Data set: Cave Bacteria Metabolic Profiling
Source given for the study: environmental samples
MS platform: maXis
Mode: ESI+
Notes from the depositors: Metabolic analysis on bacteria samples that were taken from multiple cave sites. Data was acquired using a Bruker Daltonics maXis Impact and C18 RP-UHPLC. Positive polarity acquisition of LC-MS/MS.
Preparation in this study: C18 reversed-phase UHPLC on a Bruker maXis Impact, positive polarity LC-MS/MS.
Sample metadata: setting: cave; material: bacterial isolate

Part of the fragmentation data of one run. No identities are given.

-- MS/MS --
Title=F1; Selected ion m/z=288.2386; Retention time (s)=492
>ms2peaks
    peak 119.0861 999
    peak 131.0870 993
    peak 161.0967 939
    peak 288.2397 906
    peak 121.0626 879
    peak 203.1425 879
    peak 135.1165 863
    peak 157.1004 852
    peak 149.1317 820
    peak 217.1550 782
    peak 95.0897 722
    peak 107.0853 711
    peak 191.1434 678
    peak 137.0953 646
    peak 135.0824 624
    peak 105.0707 613
    peak 133.1007 613
    peak 121.1017 608

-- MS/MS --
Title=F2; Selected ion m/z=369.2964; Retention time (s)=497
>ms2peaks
    peak 369.2948 999
    peak 327.2280 345
    peak 191.1764 220
    peak 161.1317 177
    peak 351.2318 161
    peak 183.0631 157
    peak 328.2296 155
    peak 121.0605 146
    peak 324.3328 146
    peak 347.0385 144
    peak 283.1102 140
    peak 98.0915 137
    peak 194.1036 137
    peak 207.2204 137
    peak 159.0835 133
    peak 120.0565 131
    peak 241.1550 131
    peak 325.3304 131

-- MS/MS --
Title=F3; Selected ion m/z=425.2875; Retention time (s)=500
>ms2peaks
    peak 425.2825 999
    peak 81.0729 192
    peak 83.0845 169
    peak 390.3474 169
    peak 98.0973 163
    peak 250.1425 163
    peak 189.1151 153
    peak 324.3248 148
    peak 123.1184 144
    peak 151.1227 140
    peak 122.1147 138
    peak 283.9200 136
    peak 133.0692 130
    peak 221.0614 130
    peak 251.2063 130
    peak 96.0897 125
    peak 142.1147 125
    peak 189.0436 125

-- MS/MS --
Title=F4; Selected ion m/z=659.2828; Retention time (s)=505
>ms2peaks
    peak 659.2823 999
    peak 327.2270 185
    peak 351.2448 180
    peak 357.2041 165
    peak 541.1998 131
    peak 331.2664 129
    peak 186.1526 125
    peak 274.2701 124
    peak 125.1336 122
    peak 327.1845 118
    peak 97.1016 116
    peak 147.1104 116
    peak 305.2460 114
    peak 328.2274 113
    peak 136.0575 107
    peak 349.3192 107
    peak 388.2333 107
    peak 381.1572 105

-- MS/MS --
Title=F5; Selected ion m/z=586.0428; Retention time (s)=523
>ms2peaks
    peak 558.0137 999
    peak 455.9839 329
    peak 586.0477 303
    peak 475.9839 240
    peak 393.9883 157
    peak 415.0190 148
    peak 559.0137 144
    peak 363.3177 142
    peak 125.9897 139
    peak 239.1064 139
    peak 150.1711 133
    peak 392.8843 129
    peak 294.2169 126
    peak 321.1914 126
    peak 222.1147 124
    peak 192.1007 120
    peak 233.1199 115
    peak 270.9323 115

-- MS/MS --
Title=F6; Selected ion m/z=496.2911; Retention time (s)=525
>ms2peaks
    peak 496.2912 999
    peak 86.1082 198
    peak 187.0866 160
    peak 136.0628 150
    peak 256.1130 148
    peak 197.1113 146
    peak 329.2495 140
    peak 139.0062 129
    peak 481.2789 129
    peak 175.0098 125
    peak 146.0033 122
    peak 190.9096 122
    peak 332.2500 122
    peak 305.1729 120
    peak 245.2340 118
    peak 177.0933 116
    peak 177.1383 114
    peak 378.2172 112

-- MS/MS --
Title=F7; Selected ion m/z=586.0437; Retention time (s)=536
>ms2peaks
    peak 558.0179 999
    peak 583.5415 411
    peak 586.0380 242
    peak 321.2448 220
    peak 301.1416 215
    peak 559.0198 193
    peak 549.4434 175
    peak 583.4102 175
    peak 190.1688 169
    peak 188.9837 155
    peak 205.0854 153
    peak 475.9818 153
    peak 584.5433 151
    peak 293.2193 146
    peak 140.0723 144
    peak 300.1243 144
    peak 354.9327 144
    peak 117.0738 142

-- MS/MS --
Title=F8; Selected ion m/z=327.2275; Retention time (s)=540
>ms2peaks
    peak 327.2262 999
    peak 81.0711 171
    peak 99.0683 157
    peak 145.1027 157
    peak 154.9710 145
    peak 124.1172 142
    peak 121.0997 138
    peak 186.1281 138
    peak 62.9221 136
    peak 284.2078 136
    peak 142.0815 132
    peak 156.1362 132
    peak 285.1905 132
    peak 129.1296 126
    peak 220.8721 126
    peak 325.2134 126
    peak 283.1599 124
    peak 149.1317 118

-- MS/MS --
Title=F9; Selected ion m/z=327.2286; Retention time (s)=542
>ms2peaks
    peak 327.2270 999
    peak 109.0975 161
    peak 325.2105 108
    peak 231.1060 100
    peak 111.1186 97
    peak 187.1138 82
    peak 98.9812 78
    peak 135.1200 78
    peak 175.0282 76
    peak 181.1690 76
    peak 193.9565 76
    peak 131.0794 75
    peak 187.1598 74
    peak 212.1246 71
    peak 149.0988 70
    peak 174.8573 70
    peak 194.8712 69
    peak 312.2206 67

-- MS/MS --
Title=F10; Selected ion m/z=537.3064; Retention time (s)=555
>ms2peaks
    peak 537.3078 999
    peak 311.2897 128
    peak 256.2615 80
    peak 364.1840 70
    peak 535.3213 67
    peak 284.2953 58
    peak 283.2686 54
    peak 130.0502 44
    peak 347.2481 43
    peak 461.2841 43
    peak 165.0598 42
    peak 189.0844 42
    peak 244.8880 41
    peak 163.1073 38
    peak 229.8621 38
    peak 303.2307 38
    peak 177.1035 37
    peak 364.8072 37

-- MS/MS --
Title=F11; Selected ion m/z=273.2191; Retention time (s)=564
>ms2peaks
    peak 273.2165 999
    peak 149.0958 351
    peak 203.1446 279
    peak 258.1935 259
    peak 271.2064 247
    peak 201.1604 243
    peak 165.1282 231
    peak 119.0858 211
    peak 133.1013 206
    peak 259.2045 193
    peak 170.0956 190
    peak 163.1096 183
    peak 177.1630 179
    peak 135.0818 169
    peak 189.1604 163
    peak 173.0482 158
    peak 189.0600 158
    peak 185.1326 154

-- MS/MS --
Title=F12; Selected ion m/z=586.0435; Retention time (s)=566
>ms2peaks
    peak 558.0162 999
    peak 586.0451 604
    peak 417.2512 420
    peak 475.9862 249
    peak 558.1385 244
    peak 413.9735 237
    peak 329.9529 224
    peak 393.9705 204
    peak 493.9984 198
    peak 309.9567 191
    peak 305.1275 182
    peak 245.9369 180
    peak 414.9496 166
    peak 455.9819 164
    peak 193.1543 160
    peak 559.0156 160
    peak 495.9857 142
    peak 227.9797 136

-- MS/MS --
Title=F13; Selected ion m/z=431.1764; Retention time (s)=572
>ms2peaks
    peak 431.1750 999
    peak 415.1454 106
    peak 429.3103 103
    peak 416.1560 97
    peak 135.0829 92
    peak 132.1057 85
    peak 198.9852 85
    peak 283.0893 83
    peak 133.0735 81
    peak 135.1175 79
    peak 194.9941 79
    peak 429.2154 79
    peak 229.0013 74
    peak 243.1246 74
    peak 259.2493 73
    peak 289.3171 73
    peak 229.9920 72
    peak 243.1030 72

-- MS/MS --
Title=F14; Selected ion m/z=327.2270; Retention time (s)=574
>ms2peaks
    peak 327.2281 999
    peak 325.2054 266
    peak 256.2652 160
    peak 102.0882 155
    peak 156.1559 136
    peak 135.9690 135
    peak 155.0921 126
    peak 130.0390 114
    peak 242.2453 114
    peak 107.0825 111
    peak 135.0875 111
    peak 253.9890 111
    peak 153.1402 109
    peak 167.1428 106
    peak 215.1547 106
    peak 109.0996 105
    peak 177.1672 102
    peak 211.1383 102

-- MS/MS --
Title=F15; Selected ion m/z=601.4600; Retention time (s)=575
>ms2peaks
    peak 601.4616 999
    peak 327.2271 59
    peak 558.0154 25
    peak 599.4036 25
    peak 228.0967 23
    peak 301.2088 22
    peak 448.8291 20
    peak 597.3152 20
    peak 310.9886 20
    peak 301.1400 19
    peak 527.3420 19
    peak 124.9400 19
    peak 223.0990 19
    peak 136.0735 18
    peak 217.8924 18
    peak 177.1253 17
    peak 252.9478 17
    peak 293.2044 17

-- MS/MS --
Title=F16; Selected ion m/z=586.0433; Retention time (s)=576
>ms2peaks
    peak 558.0161 999
    peak 586.0426 536
    peak 559.0187 340
    peak 475.9913 218
    peak 301.1381 214
    peak 455.9795 193
    peak 393.9851 192
    peak 583.4101 166
    peak 191.9449 148
    peak 558.1620 145
    peak 560.0135 123
    peak 268.9593 119
    peak 305.1860 117
    peak 95.0848 107
    peak 292.9156 106
    peak 162.9650 104
    peak 192.7788 104
    peak 219.1633 104

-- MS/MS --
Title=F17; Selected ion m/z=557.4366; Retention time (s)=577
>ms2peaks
    peak 557.4350 999
    peak 174.0170 16
    peak 433.0024 15
    peak 301.1544 14
    peak 301.1820 14
    peak 347.3116 14
    peak 167.0837 14
    peak 385.2032 13
    peak 161.1279 13
    peak 179.0826 13
    peak 187.1108 13
    peak 259.1149 13
    peak 273.1416 13
    peak 312.2377 12
    peak 139.1022 12
    peak 226.0852 12
    peak 392.9428 12
    peak 543.2447 12

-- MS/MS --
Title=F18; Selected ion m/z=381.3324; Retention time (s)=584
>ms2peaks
    peak 381.3292 999
    peak 338.3515 311
    peak 109.1023 245
    peak 137.1341 200
    peak 269.1177 185
    peak 95.0867 163
    peak 270.1211 135
    peak 81.0710 132
    peak 183.1406 130
    peak 114.0947 125
    peak 230.1849 122
    peak 157.0987 115
    peak 214.2539 113
    peak 107.0866 112
    peak 193.1184 112
    peak 255.0481 110
    peak 257.2209 108
    peak 135.1151 107

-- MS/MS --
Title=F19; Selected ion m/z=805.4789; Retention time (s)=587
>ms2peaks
    peak 283.0175 999
    peak 805.4796 273
    peak 523.4647 178
    peak 284.0195 157
    peak 524.4684 120
    peak 622.0211 62
    peak 285.0186 56
    peak 443.3295 54
    peak 631.5759 50
    peak 284.8222 49
    peak 211.0979 46
    peak 173.0952 46
    peak 99.1176 44
    peak 545.4469 44
    peak 229.1760 42
    peak 563.8163 42
    peak 84.0929 41
    peak 114.0353 41

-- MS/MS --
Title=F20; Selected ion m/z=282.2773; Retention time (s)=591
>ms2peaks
    peak 149.0236 999
    peak 134.0944 773
    peak 145.1052 663
    peak 267.2136 649
    peak 93.0708 642
    peak 97.0995 635
    peak 215.1721 635
    peak 83.0933 583
    peak 221.9603 576
    peak 105.0333 547
    peak 104.0091 525
    peak 119.0827 525
    peak 280.1771 525
    peak 171.0796 518
    peak 211.1498 496
    peak 147.1125 489
    peak 157.1087 474
    peak 165.1238 474

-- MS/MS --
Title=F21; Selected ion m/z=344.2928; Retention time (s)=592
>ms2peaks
    peak 344.2920 999
    peak 95.0852 206
    peak 261.2116 183
    peak 328.2693 150
    peak 329.2791 142
    peak 109.1031 135
    peak 157.1086 123
    peak 287.2370 109
    peak 123.1132 103
    peak 137.1398 103
    peak 105.0659 101
    peak 101.0585 100
    peak 149.0937 100
    peak 269.2397 98
    peak 303.2726 97
    peak 167.1556 95
    peak 131.0825 94
    peak 285.2198 94

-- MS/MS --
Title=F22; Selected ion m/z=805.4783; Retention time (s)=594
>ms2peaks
    peak 283.0187 999
    peak 523.4677 261
    peak 805.4734 187
    peak 284.0236 101
    peak 563.2520 99
    peak 525.4859 98
    peak 401.2150 89
    peak 301.0337 73
    peak 265.0102 66
    peak 545.5919 66
    peak 285.8082 62
    peak 125.1312 56
    peak 434.1075 56
    peak 109.1036 54
    peak 257.2273 54
    peak 256.2718 52
    peak 176.9979 49
    peak 183.1433 49

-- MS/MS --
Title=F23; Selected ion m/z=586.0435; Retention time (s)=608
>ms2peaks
    peak 558.0117 999
    peak 586.0467 521
    peak 475.9854 310
    peak 393.9710 109
    peak 559.0187 109
    peak 455.9902 107
    peak 331.9456 101
    peak 493.9873 85
    peak 494.0298 85
    peak 560.0048 84
    peak 121.0645 82
    peak 441.3273 81
    peak 495.7676 77
    peak 558.1010 77
    peak 87.9943 76
    peak 333.2035 76
    peak 539.3466 75
    peak 309.9521 73

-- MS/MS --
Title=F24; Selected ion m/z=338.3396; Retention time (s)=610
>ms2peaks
    peak 338.3405 999
    peak 102.0901 518
    peak 285.2953 288
    peak 83.0868 253
    peak 95.0870 245
    peak 97.1192 218
    peak 79.0524 216
    peak 109.1029 201
    peak 111.0432 196
    peak 205.1621 188
    peak 113.0589 186
    peak 135.1140 176
    peak 107.0867 174
    peak 296.0573 174
    peak 128.1030 171
    peak 85.0655 169
    peak 103.8653 169
    peak 263.2043 169

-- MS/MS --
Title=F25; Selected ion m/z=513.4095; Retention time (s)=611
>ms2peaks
    peak 513.4096 999
    peak 301.1340 177
    peak 139.0765 100
    peak 162.9093 97
    peak 303.2452 93
    peak 169.0164 81
    peak 318.8088 80
    peak 469.3226 80
    peak 192.1447 79
    peak 223.9878 77
    peak 308.8054 76
    peak 498.2581 75
    peak 132.0895 74
    peak 186.0873 74
    peak 199.1425 74
    peak 291.1392 74
    peak 342.2223 74
    peak 343.2158 72

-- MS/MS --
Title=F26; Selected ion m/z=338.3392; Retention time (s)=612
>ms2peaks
    peak 338.3421 999
    peak 109.0996 421
    peak 284.2870 378
    peak 88.0770 314
    peak 126.0669 303
    peak 97.1014 293
    peak 156.1386 271
    peak 114.0926 260
    peak 118.9720 257
    peak 107.0826 243
    peak 77.1115 239
    peak 202.0875 239
    peak 150.1370 235
    peak 210.2239 235
    peak 83.0862 228
    peak 119.0869 225
    peak 256.2689 225
    peak 100.0755 221

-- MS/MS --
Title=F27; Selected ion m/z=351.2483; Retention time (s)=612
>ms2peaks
    peak 145.0993 999
    peak 165.1292 874
    peak 284.2898 874
    peak 261.1156 851
    peak 213.1362 806
    peak 149.1109 760
    peak 172.0848 760
    peak 133.1012 738
    peak 241.0651 738
    peak 217.0308 726
    peak 181.0995 693
    peak 307.2495 693
    peak 331.2001 693
    peak 235.1638 681
    peak 251.1084 681
    peak 304.2305 670
    peak 269.2140 659
    peak 305.2563 659

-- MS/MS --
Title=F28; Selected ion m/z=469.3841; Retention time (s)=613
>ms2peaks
    peak 469.3840 999
    peak 467.3351 87
    peak 195.0071 84
    peak 237.1187 76
    peak 259.9606 76
    peak 102.0722 72
    peak 405.6894 70
    peak 209.1417 67
    peak 159.1159 66
    peak 107.0867 65
    peak 349.1890 64
    peak 137.0655 62
    peak 245.1499 62
    peak 137.1098 61
    peak 327.2204 61
    peak 137.1354 60
    peak 247.0865 60
    peak 180.9898 59

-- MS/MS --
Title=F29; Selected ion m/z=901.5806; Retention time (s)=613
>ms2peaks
    peak 901.5819 999
    peak 369.2603 17
    peak 739.5353 14
    peak 145.0530 12
    peak 388.2717 12
    peak 221.2207 11
    peak 82.0728 10
    peak 85.0277 10
    peak 389.2768 10
    peak 97.0311 10
    peak 127.0441 9
    peak 244.2419 9
    peak 740.5378 9
    peak 137.1341 9
    peak 226.2345 9
    peak 875.6570 9
    peak 243.2333 8
    peak 390.3390 8

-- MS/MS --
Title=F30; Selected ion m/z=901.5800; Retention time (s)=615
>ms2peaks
    peak 901.5817 999
    peak 370.2594 36
    peak 225.2223 24
    peak 387.2711 24
    peak 739.5215 19
    peak 369.2637 16
    peak 127.0426 14
    peak 145.0474 13
    peak 388.2701 12
    peak 207.2086 11
    peak 898.5089 10
    peak 571.2948 10
    peak 99.0299 9
    peak 387.3287 9
    peak 109.0306 8
    peak 858.9500 8
    peak 829.0953 8
    peak 85.1040 7

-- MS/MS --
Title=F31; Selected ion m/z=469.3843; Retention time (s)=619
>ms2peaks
    peak 469.3848 999
    peak 329.1701 103
    peak 466.5307 87
    peak 416.3117 75
    peak 300.0864 74
    peak 253.2011 73
    peak 95.0841 72
    peak 167.0505 72
    peak 167.9947 70
    peak 179.1068 69
    peak 399.0904 69
    peak 425.2989 68
    peak 145.9049 66
    peak 449.3351 66
    peak 127.0733 65
    peak 214.2404 64
    peak 237.0881 61
    peak 150.1053 60

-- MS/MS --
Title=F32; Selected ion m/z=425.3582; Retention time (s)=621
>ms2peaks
    peak 425.3580 999
    peak 101.0626 177
    peak 186.2285 111
    peak 163.0794 106
    peak 371.3311 106
    peak 423.1778 99
    peak 158.1720 94
    peak 186.9942 94
    peak 369.3286 92
    peak 136.0250 89
    peak 142.9999 88
    peak 156.9793 88
    peak 180.1004 88
    peak 240.2418 86
    peak 83.0935 85
    peak 278.2179 85
    peak 137.1330 83
    peak 361.1952 83

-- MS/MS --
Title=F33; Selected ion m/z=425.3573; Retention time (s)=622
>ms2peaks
    peak 425.3563 999
    peak 157.0840 110
    peak 292.1985 101
    peak 122.0641 99
    peak 261.1414 98
    peak 154.0173 94
    peak 379.2309 92
    peak 181.1263 91
    peak 130.0664 89
    peak 287.1375 88
    peak 291.0071 88
    peak 367.2440 88
    peak 267.1340 87
    peak 211.1444 84
    peak 243.2459 84
    peak 148.0739 81
    peak 263.2368 81
    peak 137.1284 79

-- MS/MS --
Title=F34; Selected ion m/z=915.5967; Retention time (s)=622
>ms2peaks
    peak 915.5944 999
    peak 249.0966 71
    peak 145.0490 69
    peak 913.6068 64
    peak 379.1302 58
    peak 380.7653 56
    peak 419.0540 54
    peak 395.2440 53
    peak 389.2718 50
    peak 612.4120 49
    peak 649.4757 49
    peak 442.9953 49
    peak 585.0115 49
    peak 623.1776 49
    peak 753.6011 49
    peak 901.3659 49
    peak 534.1339 46
    peak 387.2765 45

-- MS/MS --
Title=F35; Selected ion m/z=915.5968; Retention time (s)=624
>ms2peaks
    peak 915.5998 999
    peak 554.3655 156
    peak 586.6666 100
    peak 101.0786 99
    peak 157.1039 99
    peak 219.1857 99
    peak 552.5277 95
    peak 162.9119 94
    peak 583.3780 90
    peak 910.8018 88
    peak 381.3163 84
    peak 370.2768 81
    peak 407.2726 81
    peak 376.1405 80
    peak 244.2297 79
    peak 355.9671 79
    peak 476.9757 79
    peak 226.2217 76

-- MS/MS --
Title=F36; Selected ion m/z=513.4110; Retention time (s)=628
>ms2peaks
    peak 513.4103 999
    peak 318.7897 151
    peak 336.7927 145
    peak 511.4353 138
    peak 209.1332 119
    peak 345.1929 116
    peak 451.7785 113
    peak 351.2613 110
    peak 291.1904 103
    peak 316.1918 103
    peak 262.8597 102
    peak 510.8406 100
    peak 155.0849 99
    peak 363.7941 99
    peak 233.9919 97
    peak 511.3934 97
    peak 304.2607 95
    peak 227.1555 92

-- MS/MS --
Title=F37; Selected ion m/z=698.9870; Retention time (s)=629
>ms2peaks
    peak 698.9861 999
    peak 162.9069 117
    peak 117.0954 80
    peak 99.0802 77
    peak 154.0643 69
    peak 214.1649 69
    peak 205.1225 65
    peak 280.2143 65
    peak 425.1514 64
    peak 124.0797 63
    peak 293.2972 62
    peak 369.1647 62
    peak 373.2291 62
    peak 428.2185 62
    peak 331.1968 59
    peak 417.0302 59
    peak 109.0249 58
    peak 165.1600 58

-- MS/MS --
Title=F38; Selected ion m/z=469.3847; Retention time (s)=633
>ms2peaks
    peak 469.3841 999
    peak 466.5305 138
    peak 466.4945 82
    peak 124.0863 66
    peak 176.0739 61
    peak 453.3811 61
    peak 210.1117 56
    peak 248.1126 55
    peak 224.1546 54
    peak 411.3101 54
    peak 295.1622 53
    peak 431.0944 47
    peak 154.1901 45
    peak 287.1848 45
    peak 257.0751 43
    peak 191.1405 42
    peak 324.2053 42
    peak 467.1894 40

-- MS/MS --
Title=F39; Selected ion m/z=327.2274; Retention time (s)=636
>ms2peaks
    peak 327.2276 999
    peak 325.2111 222
    peak 243.8807 219
    peak 202.8542 181
    peak 245.8777 160
    peak 256.2570 160
    peak 238.8749 143
    peak 220.8665 138
    peak 265.2500 130
    peak 284.3021 126
    peak 251.8274 121
    peak 186.1148 119
    peak 217.8909 107
    peak 261.9041 104
    peak 194.8658 102
    peak 215.8850 101
    peak 116.9665 99
    peak 186.2178 96

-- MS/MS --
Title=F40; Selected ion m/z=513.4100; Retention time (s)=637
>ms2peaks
    peak 513.4099 999
    peak 95.0831 161
    peak 469.3678 137
    peak 97.0998 118
    peak 377.8004 100
    peak 202.9930 98
    peak 408.7906 97
    peak 243.0542 92
    peak 470.3658 89
    peak 329.1887 87
    peak 353.2350 87
    peak 244.0994 86
    peak 228.2264 83
    peak 354.7945 82
    peak 111.1146 80
    peak 169.0126 77
    peak 267.1765 77
    peak 190.9770 75

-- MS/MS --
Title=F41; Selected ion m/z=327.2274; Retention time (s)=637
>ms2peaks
    peak 327.2298 999
    peak 325.2105 112
    peak 238.8770 111
    peak 215.8826 92
    peak 256.2616 90
    peak 192.8731 88
    peak 233.8996 84
    peak 235.8948 78
    peak 210.8815 70
    peak 184.9841 68
    peak 102.0924 68
    peak 118.9634 68
    peak 167.1431 64
    peak 247.2399 63
    peak 138.1266 61
    peak 280.2543 60
    peak 135.1178 59
    peak 161.1005 57

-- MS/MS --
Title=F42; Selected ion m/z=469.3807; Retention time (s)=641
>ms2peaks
    peak 469.3832 999
    peak 104.9713 88
    peak 339.1721 82
    peak 287.1841 75
    peak 89.0624 72
    peak 245.1192 68
    peak 309.1169 68
    peak 274.0729 55
    peak 175.0206 53
    peak 213.0369 53
    peak 255.1790 51
    peak 258.0640 51
    peak 267.9765 51
    peak 146.9105 51
    peak 197.0614 51
    peak 339.3534 51
    peak 171.0982 50
    peak 340.7940 48

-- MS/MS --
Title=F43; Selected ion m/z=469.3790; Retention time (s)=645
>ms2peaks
    peak 469.3829 999
    peak 287.1731 152
    peak 466.5272 100
    peak 183.1923 74
    peak 467.2588 66
    peak 421.2508 56
    peak 327.2407 55
    peak 188.9978 54
    peak 187.0190 53
    peak 109.0957 48
    peak 467.3275 48
    peak 214.2495 47
    peak 284.0635 46
    peak 386.8330 46
    peak 133.0946 45
    peak 185.0163 45
    peak 318.1817 45
    peak 210.0889 44

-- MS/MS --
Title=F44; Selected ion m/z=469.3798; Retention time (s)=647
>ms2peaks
    peak 469.3824 999
    peak 287.1749 105
    peak 241.0441 72
    peak 95.0851 59
    peak 213.2440 58
    peak 197.0810 57
    peak 222.0499 55
    peak 466.5370 54
    peak 143.0144 52
    peak 265.1467 50
    peak 126.0897 49
    peak 193.1248 48
    peak 295.1320 48
    peak 397.1161 48
    peak 467.5445 48
    peak 242.0512 48
    peak 426.3783 48
    peak 107.0232 47

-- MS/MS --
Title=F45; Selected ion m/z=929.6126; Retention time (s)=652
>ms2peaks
    peak 929.6165 999
    peak 255.2364 48
    peak 406.6519 42
    peak 95.0871 40
    peak 567.5201 35
    peak 801.5167 34
    peak 765.4822 33
    peak 314.9317 32
    peak 459.2160 32
    peak 469.3755 32
    peak 610.1821 32
    peak 117.0956 31
    peak 448.2919 30
    peak 145.0446 29
    peak 346.3097 28
    peak 590.1249 28
    peak 465.3360 27
    peak 476.2693 27

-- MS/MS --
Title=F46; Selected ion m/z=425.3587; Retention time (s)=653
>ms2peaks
    peak 425.3593 999
    peak 189.0051 530
    peak 199.0020 418
    peak 174.9911 309
    peak 116.9712 211
    peak 171.0022 197
    peak 185.0091 197
    peak 359.2013 197
    peak 184.9830 182
    peak 173.0099 175
    peak 187.0281 171
    peak 167.0336 164
    peak 176.9844 164
    peak 199.0254 149
    peak 160.9847 138
    peak 177.0104 132
    peak 343.1935 128
    peak 144.9943 117

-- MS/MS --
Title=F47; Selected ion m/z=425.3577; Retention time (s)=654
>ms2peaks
    peak 425.3593 999
    peak 185.0071 271
    peak 189.0066 255
    peak 158.9931 213
    peak 174.9952 208
    peak 170.9974 187
    peak 187.0203 159
    peak 341.1976 157
    peak 195.0697 143
    peak 167.0352 142
    peak 176.9818 135
    peak 173.0104 120
    peak 213.0438 120
    peak 187.0023 115
    peak 229.0562 115
    peak 157.0058 108
    peak 209.0820 106
    peak 199.0236 102

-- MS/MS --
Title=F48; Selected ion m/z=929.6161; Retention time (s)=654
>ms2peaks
    peak 929.6133 999
    peak 97.0764 54
    peak 391.1809 53
    peak 101.1028 50
    peak 175.1417 50
    peak 884.9481 50
    peak 422.1979 48
    peak 406.1108 46
    peak 465.7262 46
    peak 117.0893 44
    peak 386.2938 44
    peak 397.1997 44
    peak 475.7791 43
    peak 505.3213 42
    peak 240.2516 41
    peak 239.2328 40
    peak 414.4531 39
    peak 909.5681 38

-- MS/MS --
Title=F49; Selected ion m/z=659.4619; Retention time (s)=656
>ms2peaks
    peak 659.4617 999
    peak 419.2534 82
    peak 291.2205 72
    peak 657.7145 52
    peak 257.2441 50
    peak 258.1727 48
    peak 621.4829 47
    peak 335.2575 46
    peak 321.2063 44
    peak 247.2042 43
    peak 203.1065 42
    peak 261.0231 42
    peak 212.1396 41
    peak 260.0638 41
    peak 313.2618 41
    peak 449.7871 41
    peak 617.4064 41
    peak 135.0648 40

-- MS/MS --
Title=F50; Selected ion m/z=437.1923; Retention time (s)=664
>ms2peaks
    peak 437.1945 999
    peak 189.0020 201
    peak 355.1803 186
    peak 172.1165 165
    peak 171.0009 156
    peak 284.1246 152
    peak 349.9888 143
    peak 143.9812 141
    peak 208.0684 141
    peak 244.0624 139
    peak 241.0432 137
    peak 257.0592 130
    peak 174.9912 128
    peak 323.3009 126
    peak 218.9801 124
    peak 154.9918 122
    peak 327.2443 122
    peak 345.2487 122

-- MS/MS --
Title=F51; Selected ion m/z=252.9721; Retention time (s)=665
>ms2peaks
    peak 115.9629 999
    peak 117.9598 441
    peak 135.9673 181
    peak 92.9553 163
    peak 133.9757 112
    peak 167.1228 107
    peak 185.0128 106
    peak 119.9564 103
    peak 238.1166 101
    peak 84.0440 94
    peak 195.0630 93
    peak 237.0059 90
    peak 118.9679 88
    peak 195.1213 87
    peak 213.1163 85
    peak 222.0262 85
    peak 223.1175 85
    peak 141.9898 84

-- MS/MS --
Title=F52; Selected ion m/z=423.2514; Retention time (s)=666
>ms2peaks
    peak 174.9891 999
    peak 189.0029 810
    peak 185.0109 781
    peak 199.0275 661
    peak 130.9995 659
    peak 359.2063 596
    peak 170.9934 532
    peak 173.0087 512
    peak 158.9950 504
    peak 176.9892 472
    peak 167.0327 461
    peak 321.1456 444
    peak 128.9809 435
    peak 184.9861 412
    peak 421.2314 407
    peak 116.9718 378
    peak 213.0175 366
    peak 213.0368 355

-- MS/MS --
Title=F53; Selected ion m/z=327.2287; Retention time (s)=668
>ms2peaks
    peak 327.2281 999
    peak 215.8894 224
    peak 325.2146 198
    peak 243.8839 165
    peak 233.9001 147
    peak 261.8924 146
    peak 210.8818 142
    peak 217.8862 128
    peak 115.9618 126
    peak 230.8685 126
    peak 245.8766 118
    peak 220.8680 113
    peak 235.8992 104
    peak 192.8743 104
    peak 240.8750 98
    peak 202.8672 96
    peak 238.8835 94
    peak 232.8701 82

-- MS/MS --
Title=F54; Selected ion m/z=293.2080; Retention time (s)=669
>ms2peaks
    peak 115.9632 999
    peak 117.9586 661
    peak 229.9552 216
    peak 211.9453 201
    peak 185.9738 140
    peak 119.9551 127
    peak 125.9602 97
    peak 97.9538 95
    peak 98.9617 88
    peak 213.9734 86
    peak 133.9801 84
    peak 88.1102 83
    peak 53.0775 82
    peak 80.0739 81
    peak 208.0313 81
    peak 107.0932 80
    peak 121.9568 78
    peak 236.1287 77

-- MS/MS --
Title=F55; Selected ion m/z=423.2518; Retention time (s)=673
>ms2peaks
    peak 189.0058 999
    peak 173.0094 678
    peak 193.0177 643
    peak 184.9872 602
    peak 176.9840 471
    peak 157.0166 403
    peak 146.9867 384
    peak 174.9902 378
    peak 343.1953 378
    peak 181.0251 368
    peak 421.2300 368
    peak 199.0005 337
    peak 143.0033 331
    peak 153.0217 331
    peak 221.0530 309
    peak 203.0176 306
    peak 175.9969 303
    peak 147.0119 297

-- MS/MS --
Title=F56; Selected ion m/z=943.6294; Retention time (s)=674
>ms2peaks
    peak 943.6301 999
    peak 145.0518 59
    peak 328.2954 37
    peak 605.9525 29
    peak 586.2830 27
    peak 488.1465 25
    peak 719.5323 25
    peak 862.6506 25
    peak 322.2263 24
    peak 782.4956 24
    peak 327.2842 23
    peak 415.3159 23
    peak 416.3049 23
    peak 766.5031 23
    peak 802.4664 23
    peak 254.2499 22
    peak 475.2768 22
    peak 565.6989 22

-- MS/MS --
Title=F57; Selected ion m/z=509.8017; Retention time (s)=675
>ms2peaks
    peak 283.2657 999
    peak 327.2813 948
    peak 256.2612 845
    peak 157.0146 595
    peak 85.1024 588
    peak 417.1992 558
    peak 367.7803 543
    peak 339.1819 536
    peak 183.0069 529
    peak 469.3941 521
    peak 97.0314 514
    peak 101.0729 514
    peak 235.0425 514
    peak 403.2149 514
    peak 171.0022 507
    peak 107.9630 500
    peak 99.0448 492
    peak 243.0853 492

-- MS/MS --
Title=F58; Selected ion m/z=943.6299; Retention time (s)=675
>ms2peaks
    peak 943.6315 999
    peak 417.3071 45
    peak 775.3222 40
    peak 461.2416 39
    peak 781.5114 39
    peak 145.0470 35
    peak 443.3647 34
    peak 165.1577 32
    peak 301.2246 32
    peak 266.1609 31
    peak 97.1019 30
    peak 415.3116 29
    peak 241.1831 29
    peak 919.6135 29
    peak 395.1382 28
    peak 599.2915 28
    peak 432.0078 27
    peak 277.7215 26

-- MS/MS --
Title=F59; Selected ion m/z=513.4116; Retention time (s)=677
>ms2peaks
    peak 513.4131 999
    peak 256.2619 334
    peak 283.2586 194
    peak 89.0643 159
    peak 284.2669 157
    peak 174.0281 114
    peak 170.0521 113
    peak 189.1017 110
    peak 403.2677 110
    peak 444.2229 106
    peak 272.1234 105
    peak 283.0003 105
    peak 401.2278 103
    peak 198.0449 102
    peak 307.1771 102
    peak 400.8046 102
    peak 458.3260 102
    peak 116.0697 98

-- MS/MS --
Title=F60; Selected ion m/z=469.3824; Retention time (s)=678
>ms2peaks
    peak 469.3843 999
    peak 203.0184 95
    peak 145.0159 89
    peak 335.1432 87
    peak 325.1335 85
    peak 193.0032 84
    peak 249.1599 80
    peak 173.0331 75
    peak 158.0050 73
    peak 205.0213 73
    peak 363.2011 73
    peak 248.1099 71
    peak 202.0004 70
    peak 209.0876 70
    peak 253.2429 70
    peak 215.0467 65
    peak 339.1769 65
    peak 151.0057 63

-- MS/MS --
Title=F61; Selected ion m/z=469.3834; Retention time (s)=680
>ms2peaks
    peak 469.3836 999
    peak 335.1531 147
    peak 251.1437 125
    peak 195.0437 123
    peak 186.0038 109
    peak 90.9786 105
    peak 183.0450 105
    peak 261.1902 102
    peak 466.5223 98
    peak 187.0084 92
    peak 119.9848 90
    peak 339.1780 90
    peak 207.1377 89
    peak 343.2389 89
    peak 174.9997 86
    peak 89.0587 85
    peak 185.0226 85
    peak 342.1791 84

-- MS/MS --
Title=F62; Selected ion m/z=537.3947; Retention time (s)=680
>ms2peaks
    peak 537.3920 999
    peak 535.3252 151
    peak 318.7940 94
    peak 327.2337 89
    peak 369.1974 69
    peak 421.0797 43
    peak 163.1102 41
    peak 319.7901 39
    peak 341.2201 37
    peak 363.7992 37
    peak 323.1895 37
    peak 381.8063 36
    peak 139.1097 36
    peak 480.0117 36
    peak 301.2142 35
    peak 291.1875 34
    peak 311.3134 34
    peak 219.8753 34

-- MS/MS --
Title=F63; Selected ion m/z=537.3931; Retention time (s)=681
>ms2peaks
    peak 537.3932 999
    peak 535.3256 85
    peak 283.2617 44
    peak 369.2036 37
    peak 318.7888 33
    peak 535.4045 31
    peak 363.7947 27
    peak 453.7910 25
    peak 175.0165 24
    peak 269.1951 23
    peak 275.1074 23
    peak 256.2759 22
    peak 418.0952 21
    peak 472.7880 21
    peak 152.0603 21
    peak 190.0432 21
    peak 281.1906 21
    peak 298.0796 21

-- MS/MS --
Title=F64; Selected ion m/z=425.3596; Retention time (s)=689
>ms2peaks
    peak 425.3596 999
    peak 191.0007 356
    peak 181.0511 245
    peak 185.0109 243
    peak 172.9894 220
    peak 199.0224 206
    peak 174.9898 203
    peak 170.9948 193
    peak 184.9813 187
    peak 189.0060 186
    peak 173.0114 175
    peak 158.9918 160
    peak 237.1085 157
    peak 337.1620 155
    peak 157.0166 143
    peak 156.9802 142
    peak 203.0162 140
    peak 213.0404 140

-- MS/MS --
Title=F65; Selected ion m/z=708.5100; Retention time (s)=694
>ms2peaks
    peak 607.3889 999
    peak 663.4529 875
    peak 551.3263 812
    peak 495.2644 811
    peak 552.3303 542
    peak 496.2696 461
    peak 664.4561 390
    peak 608.3899 324
    peak 439.1982 270
    peak 609.3897 154
    peak 553.3279 103
    peak 497.2683 103
    peak 553.3376 99
    peak 665.4545 95
    peak 440.2148 67
    peak 441.2089 59
    peak 383.1465 58
    peak 706.4810 57

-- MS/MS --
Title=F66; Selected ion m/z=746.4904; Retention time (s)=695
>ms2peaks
    peak 607.3901 999
    peak 551.3292 704
    peak 495.2650 631
    peak 663.4517 606
    peak 552.3286 406
    peak 664.4532 270
    peak 496.2698 263
    peak 608.3964 222
    peak 84.0453 192
    peak 439.2019 115
    peak 685.4306 101
    peak 609.4051 100
    peak 665.4564 99
    peak 663.5607 90
    peak 147.1155 65
    peak 474.9429 55
    peak 158.9784 53
    peak 495.0435 50

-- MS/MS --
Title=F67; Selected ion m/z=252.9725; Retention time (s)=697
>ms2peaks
    peak 115.9639 999
    peak 117.9593 959
    peak 78.9290 251
    peak 119.9568 208
    peak 98.9630 163
    peak 135.9709 156
    peak 104.9422 129
    peak 199.0171 125
    peak 133.9742 122
    peak 127.9559 118
    peak 141.0697 118
    peak 182.0885 118
    peak 229.9720 111
    peak 109.0605 109
    peak 157.0172 107
    peak 94.8992 106
    peak 125.9580 106
    peak 194.1261 100

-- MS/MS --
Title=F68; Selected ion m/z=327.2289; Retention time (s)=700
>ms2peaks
    peak 327.2289 999
    peak 325.2130 301
    peak 233.8993 275
    peak 215.8882 248
    peak 251.9120 182
    peak 210.8848 150
    peak 228.8934 149
    peak 116.9747 146
    peak 235.8949 140
    peak 115.9650 136
    peak 194.8701 113
    peak 230.8643 110
    peak 243.8826 108
    peak 192.8721 106
    peak 222.8647 97
    peak 117.9569 93
    peak 232.8667 90
    peak 221.8715 88

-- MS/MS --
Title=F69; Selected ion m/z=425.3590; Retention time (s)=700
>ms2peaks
    peak 425.3597 999
    peak 170.9957 482
    peak 174.9887 312
    peak 185.0088 290
    peak 158.9924 285
    peak 187.0263 222
    peak 156.9875 217
    peak 176.9878 209
    peak 189.0046 205
    peak 195.0660 200
    peak 145.0146 188
    peak 177.0068 183
    peak 199.0079 178
    peak 95.0154 176
    peak 171.9979 175
    peak 172.9921 175
    peak 199.0300 166
    peak 155.0217 159

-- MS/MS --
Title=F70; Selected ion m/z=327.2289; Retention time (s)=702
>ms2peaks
    peak 327.2283 999
    peak 215.8889 314
    peak 233.8992 188
    peak 325.2141 178
    peak 243.8869 147
    peak 235.8944 121
    peak 115.9627 100
    peak 220.8685 99
    peak 210.8854 84
    peak 194.8674 83
    peak 229.8946 80
    peak 160.9671 77
    peak 256.8913 74
    peak 116.9720 73
    peak 174.8617 73
    peak 202.8555 69
    peak 263.0439 69
    peak 217.8858 69

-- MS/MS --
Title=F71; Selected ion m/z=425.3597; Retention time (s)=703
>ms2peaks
    peak 425.3610 999
    peak 174.9877 362
    peak 203.0236 327
    peak 189.0043 313
    peak 140.9954 233
    peak 181.0552 231
    peak 189.0416 227
    peak 191.0024 225
    peak 165.0147 221
    peak 199.0235 217
    peak 179.0168 203
    peak 341.2006 203
    peak 172.9908 199
    peak 170.9957 197
    peak 215.0345 172
    peak 176.9873 170
    peak 201.0974 162
    peak 185.0140 160

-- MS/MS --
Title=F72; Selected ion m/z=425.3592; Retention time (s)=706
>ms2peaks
    peak 425.3593 999
    peak 174.9910 450
    peak 158.9961 382
    peak 185.0104 235
    peak 199.0274 233
    peak 131.0006 188
    peak 157.0154 184
    peak 141.0213 171
    peak 160.9925 163
    peak 155.0368 160
    peak 201.0220 158
    peak 227.0602 157
    peak 162.9910 141
    peak 172.9933 138
    peak 239.0619 138
    peak 379.2202 130
    peak 156.9800 126
    peak 142.9971 124

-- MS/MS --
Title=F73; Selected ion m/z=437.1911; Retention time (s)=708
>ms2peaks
    peak 437.1937 999
    peak 173.0069 186
    peak 188.9984 165
    peak 176.9800 154
    peak 115.0718 131
    peak 132.9915 131
    peak 160.0001 131
    peak 118.9853 127
    peak 297.1159 127
    peak 261.0809 125
    peak 283.0168 125
    peak 311.1335 125
    peak 175.0023 119
    peak 193.1909 119
    peak 199.0785 119
    peak 250.1178 119
    peak 315.1563 119
    peak 186.0119 118

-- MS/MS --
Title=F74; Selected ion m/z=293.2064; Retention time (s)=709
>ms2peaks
    peak 115.9648 999
    peak 117.9588 731
    peak 229.9574 196
    peak 119.9540 172
    peak 211.9454 137
    peak 91.0696 126
    peak 247.9678 108
    peak 231.9514 101
    peak 93.0704 98
    peak 118.9668 98
    peak 242.0141 92
    peak 128.9605 90
    peak 208.9640 87
    peak 162.9630 81
    peak 114.0675 80
    peak 126.9683 80
    peak 133.9747 77
    peak 153.9930 77
